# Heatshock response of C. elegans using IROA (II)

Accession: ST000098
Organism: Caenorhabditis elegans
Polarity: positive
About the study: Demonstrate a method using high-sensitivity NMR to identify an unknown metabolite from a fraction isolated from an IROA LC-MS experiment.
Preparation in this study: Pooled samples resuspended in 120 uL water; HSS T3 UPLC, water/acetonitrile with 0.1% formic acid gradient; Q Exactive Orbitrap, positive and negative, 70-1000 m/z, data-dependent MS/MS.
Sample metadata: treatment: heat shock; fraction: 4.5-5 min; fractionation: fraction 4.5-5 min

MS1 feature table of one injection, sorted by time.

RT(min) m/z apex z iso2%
1.12 151.0979 1.3e6 1 -
1.12 130.0863 1.2e6 - -
1.12 142.9620 1.0e6 - -
1.12 136.0338 9.1e5 - -
1.12 135.0304 8.6e5 - -
1.12 90.0914 2.0e6 - -
1.12 186.9810 9.2e5 - -
1.13 70.0127 4.2e6 - -
1.13 159.0628 3.0e6 1 -
1.13 81.5206 1.9e6 - -
1.13 116.9474 8.9e5 - -
1.13 160.9726 6.4e5 - -
1.13 79.5196 6.2e5 - -
1.14 161.9696 1.5e6 - -
1.14 137.0810 1.3e6 - -
1.14 163.9650 6.2e5 - -
1.14 160.9895 5.8e5 - -
1.14 98.5121 4.4e5 - -
1.14 184.9856 2.2e6 1 -
1.14 122.0193 1.4e6 - -
1.14 172.9773 6.0e5 - -
1.14 178.1067 5.0e5 - -
1.15 248.9005 1.3e6 - -
1.15 90.9477 8.5e5 - -
1.15 230.8899 5.9e5 - -
1.15 155.9744 5.2e5 - -
1.15 143.9591 9.2e5 - -
1.15 271.9164 6.2e5 - -
1.15 287.8888 5.4e5 - -
1.15 298.8773 4.4e5 - -
1.15 127.0728 4.2e5 - -
1.16 265.1117 3.0e6 1 5
1.16 143.0816 6.2e5 - -
1.16 122.0713 5.6e5 - -
1.16 229.1435 4.3e5 - -
1.16 144.1020 1.8e6 1 -
1.18 155.0540 2.6e6 - -
1.19 204.1537 7.7e5 1 -
1.19 203.1503 1.7e6 - -
1.19 211.1771 1.2e6 - -
1.19 204.0261 4.5e5 - -
1.20 201.0158 9.5e5 - -
1.20 210.1738 7.5e5 - -
1.20 116.0819 6.6e5 - -
1.22 230.0957 7.2e5 - -
1.22 276.0165 5.0e5 - -
1.22 99.0441 4.8e5 - -
1.22 387.0878 4.7e5 - -
1.23 343.1235 5.4e5 - -
1.23 191.0389 4.5e6 2 -
1.23 127.0390 4.2e6 1 -
1.23 362.0971 2.6e6 2 -
1.23 85.0284 2.6e6 1 -
1.23 180.0867 1.2e6 - -
1.23 370.0832 1.2e6 2 -
1.23 388.1814 1.0e6 1 -
1.23 289.0918 9.2e5 1 -
1.23 259.0813 5.4e5 - -
1.23 216.9795 5.3e5 - -
1.24 145.0496 4.0e6 1 -
1.24 325.1129 2.4e6 1 -
1.24 443.0484 2.3e6 1 9
1.24 219.5384 1.8e6 2 -
1.24 199.0251 1.4e6 - -
1.24 97.0285 1.4e6 - -
1.24 381.0796 1.0e6 1 -
1.24 397.0430 9.5e5 1 -
1.24 198.0973 9.2e5 - -
1.24 163.0601 7.9e5 - -
1.24 396.0351 6.4e5 - -
1.24 275.9928 5.0e5 - -
1.24 533.1558 4.2e5 2 -
1.24 427.0761 3.2e6 1 -
1.24 175.1079 4.5e5 - -
1.25 207.1451 4.6e5 - -
1.28 189.1235 6.0e5 - -
1.28 198.0763 4.1e5 - -
1.31 220.0692 3.3e6 - -
1.31 115.0881 1.9e6 - -
1.31 110.0713 1.6e6 - -
1.31 145.1084 8.5e5 - -
1.31 152.0819 7.4e5 - -
1.31 114.0848 5.7e5 - -
1.31 282.0396 5.6e5 - -
1.31 290.0664 4.6e5 - -
1.31 228.0960 2.8e6 - -
1.31 227.0926 1.8e6 - -
1.31 221.0725 1.6e6 1 -
1.31 207.1109 1.2e6 - -
1.31 156.0768 1.1e6 - -
1.31 202.1008 1.0e6 - -
1.31 162.0969 9.3e5 - -
1.31 226.0893 7.1e5 - -
1.31 159.1053 5.7e5 - -
1.31 111.0747 5.6e5 - -
1.31 188.1037 5.5e5 - -
1.32 180.0768 8.2e5 - -
1.32 101.0598 6.8e5 - -
1.33 99.5312 1.3e6 - -
1.33 218.9811 9.4e5 - -
